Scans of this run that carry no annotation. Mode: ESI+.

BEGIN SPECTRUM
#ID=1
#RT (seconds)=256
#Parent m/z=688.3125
159.093 [100],
301.155 [55],
240.095 [55],
318.181 [52],
557.220 [42],
371.136 [42],
290.130 [28],
529.218 [28],
318.126 [24],
187.089 [20],
241.098 [19],
558.218 [15],
295.135 [13],
530.220 [11],
229.154 [11],
160.096 [11],
319.181 [10],
136.078 [9],
212.105 [9],
344.145 [8],
372.143 [8],
319.124 [7]
END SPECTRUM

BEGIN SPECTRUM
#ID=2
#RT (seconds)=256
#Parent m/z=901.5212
901.517 [100],
528.299 [69],
415.219 [61],
770.430 [43],
771.430 [25],
500.310 [24],
883.514 [24],
641.390 [22],
623.413 [18],
613.379 [18],
623.370 [16],
752.428 [15],
294.180 [15],
657.334 [14],
416.246 [14],
501.309 [13],
510.286 [12],
512.231 [12],
243.130 [12],
529.330 [12],
356.223 [11],
256.080 [11]
END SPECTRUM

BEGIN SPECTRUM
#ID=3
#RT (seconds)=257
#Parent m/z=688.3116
159.093 [100],
240.097 [48],
301.157 [35],
371.137 [32],
557.214 [27],
290.130 [26],
104.057 [24],
529.222 [22],
318.123 [20],
318.180 [17],
132.085 [15],
559.223 [11],
343.149 [11],
86.098 [10],
120.081 [9],
187.086 [9],
227.175 [9],
241.102 [9],
129.105 [9],
530.226 [8],
195.080 [8],
263.142 [8]
END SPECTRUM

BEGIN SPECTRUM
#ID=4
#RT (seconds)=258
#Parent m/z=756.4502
556.330 [100],
425.239 [49],
298.173 [41],
310.212 [38],
397.246 [30],
557.337 [29],
169.133 [26],
426.237 [24],
197.126 [24],
369.249 [17],
756.455 [14],
229.114 [13],
625.362 [13],
558.332 [12],
201.126 [11],
510.322 [11],
482.331 [11],
342.209 [11],
361.212 [10],
360.217 [10],
398.243 [9],
229.150 [8]
END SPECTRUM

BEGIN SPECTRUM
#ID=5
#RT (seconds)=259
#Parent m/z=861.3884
861.401 [100],
732.805 [34],
229.158 [33],
850.452 [33],
290.093 [29],
858.867 [29],
718.534 [28],
542.232 [27],
237.118 [27],
779.224 [27],
661.379 [26],
551.782 [26],
850.409 [26],
775.137 [26],
769.213 [25],
774.057 [25],
829.393 [25],
742.691 [25],
729.381 [24],
790.127 [24],
707.874 [24],
849.856 [23]
END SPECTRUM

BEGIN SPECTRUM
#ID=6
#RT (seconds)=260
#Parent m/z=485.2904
229.154 [100],
199.182 [33],
120.082 [30],
200.186 [22],
430.204 [18],
316.165 [18],
155.120 [17],
230.159 [16],
166.089 [13],
365.223 [13],
444.181 [13],
251.205 [13],
429.241 [13],
183.149 [13],
310.217 [12],
86.108 [12],
160.091 [12],
129.108 [11],
226.124 [11],
170.136 [11],
441.208 [11],
227.174 [11]
END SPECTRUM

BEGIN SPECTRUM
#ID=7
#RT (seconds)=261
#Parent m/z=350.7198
160.044 [100],
114.041 [58],
106.068 [45],
201.122 [22],
229.115 [22],
259.071 [16],
213.067 [14],
315.190 [14],
189.072 [14],
173.071 [10],
164.073 [10],
305.091 [9],
141.102 [9],
298.160 [9],
130.069 [9],
165.071 [9],
167.088 [8],
146.063 [8],
233.105 [8],
333.093 [8],
201.067 [8],
198.124 [7]
END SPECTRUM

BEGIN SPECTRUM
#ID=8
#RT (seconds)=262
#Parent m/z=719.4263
571.321 [100],
359.176 [70],
472.250 [63],
719.423 [49],
229.160 [41],
246.091 [40],
717.416 [35],
473.254 [32],
572.328 [30],
458.235 [23],
463.250 [20],
489.266 [20],
423.251 [19],
230.157 [18],
459.244 [17],
159.082 [16],
361.166 [16],
223.107 [16],
444.264 [16],
360.217 [15],
586.343 [15],
622.300 [15]
END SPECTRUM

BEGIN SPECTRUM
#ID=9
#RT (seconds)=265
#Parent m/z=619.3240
302.148 [100],
303.150 [22],
277.156 [14],
619.317 [14],
227.175 [13],
263.137 [13],
415.198 [12],
229.118 [11],
319.180 [11],
239.112 [10],
373.285 [10],
223.150 [10],
228.111 [9],
531.284 [9],
243.138 [9],
358.118 [8],
228.172 [8],
197.134 [8],
341.955 [8],
489.299 [8],
261.172 [8],
513.734 [8]
END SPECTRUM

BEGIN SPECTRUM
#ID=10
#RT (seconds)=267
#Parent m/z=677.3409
349.150 [100],
677.340 [78],
120.084 [57],
202.085 [46],
564.317 [39],
174.088 [36],
448.216 [30],
331.138 [30],
350.150 [26],
288.199 [20],
449.216 [19],
611.789 [19],
668.319 [16],
668.826 [15],
86.102 [14],
219.148 [14],
577.301 [13],
675.310 [12],
235.108 [11],
229.152 [11],
247.143 [11],
399.227 [10]
END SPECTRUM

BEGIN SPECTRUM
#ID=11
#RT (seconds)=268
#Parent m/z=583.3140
469.146 [100],
229.153 [67],
337.108 [67],
120.082 [61],
166.087 [50],
498.938 [47],
229.119 [46],
565.301 [46],
243.177 [43],
129.115 [42],
572.750 [42],
216.136 [42],
411.159 [40],
199.105 [39],
231.058 [39],
531.125 [38],
581.311 [38],
230.150 [37],
185.067 [37],
371.188 [37],
274.119 [37],
184.114 [36]
END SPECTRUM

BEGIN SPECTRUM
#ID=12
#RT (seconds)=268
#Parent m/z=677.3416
677.344 [100],
349.148 [92],
202.083 [75],
564.310 [54],
120.083 [51],
174.087 [34],
331.137 [26],
350.153 [25],
448.220 [22],
668.831 [21],
321.154 [19],
288.207 [19],
219.152 [16],
86.102 [14],
332.124 [11],
577.311 [11],
620.322 [10],
203.086 [10],
247.146 [10],
669.344 [10],
674.323 [10],
418.249 [10]
END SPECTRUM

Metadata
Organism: Homo sapiens
Mass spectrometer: maXis
Method: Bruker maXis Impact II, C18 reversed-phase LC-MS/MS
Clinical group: cystic fibrosis
Extract: ethyl acetate and methanol
Material: sputum
Title: Longitudinal CF Sputum Samples
